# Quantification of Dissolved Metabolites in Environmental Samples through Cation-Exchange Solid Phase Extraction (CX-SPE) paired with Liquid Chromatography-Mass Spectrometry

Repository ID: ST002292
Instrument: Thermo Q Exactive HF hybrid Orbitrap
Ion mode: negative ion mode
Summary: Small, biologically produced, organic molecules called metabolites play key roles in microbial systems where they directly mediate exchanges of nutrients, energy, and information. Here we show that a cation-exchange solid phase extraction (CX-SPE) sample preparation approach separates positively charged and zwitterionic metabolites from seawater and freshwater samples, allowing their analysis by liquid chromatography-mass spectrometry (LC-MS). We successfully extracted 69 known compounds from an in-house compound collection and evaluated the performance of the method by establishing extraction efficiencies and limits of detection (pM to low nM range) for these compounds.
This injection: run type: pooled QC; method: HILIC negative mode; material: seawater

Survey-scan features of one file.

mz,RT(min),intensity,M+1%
208.043,6.48,4.0e4,-
214.082,6.50,1.3e5,-
193.073,6.50,4.9e4,-
178.073,6.50,4.1e4,-
61.017,6.51,1.6e5,-
122.035,6.53,1.6e5,-
207.050,6.53,4.1e4,-
83.013,6.54,9.9e4,-
120.045,6.54,5.1e4,-
149.060,6.54,4.4e4,-
254.014,6.56,1.1e5,-
172.991,6.57,2.0e5,-
239.141,6.57,1.2e5,-
229.063,6.57,7.2e4,-
194.940,6.57,5.3e4,-
239.113,6.57,4.3e4,-
94.004,6.57,4.3e4,-
114.935,6.59,3.3e5,-
72.992,6.59,1.5e5,-
378.146,6.59,7.5e4,-
238.128,6.59,7.1e4,-
386.183,6.60,3.7e4,-
223.019,6.62,1.0e5,-
136.942,6.62,5.3e4,-
107.060,6.62,5.3e4,-
185.154,6.64,4.8e4,-
167.053,6.67,1.6e5,-
156.005,6.67,1.0e5,-
193.050,6.68,9.9e4,-
237.090,6.68,5.9e4,-
421.170,6.68,5.1e4,-
115.029,6.68,4.4e4,-
227.105,6.68,4.2e4,-
197.083,6.68,4.2e4,-
116.959,6.68,3.7e4,-
122.035,6.70,1.5e5,-
61.027,6.70,5.1e4,-
123.067,6.72,1.0e5,-
185.045,6.72,7.6e4,-
94.963,6.72,4.6e4,-
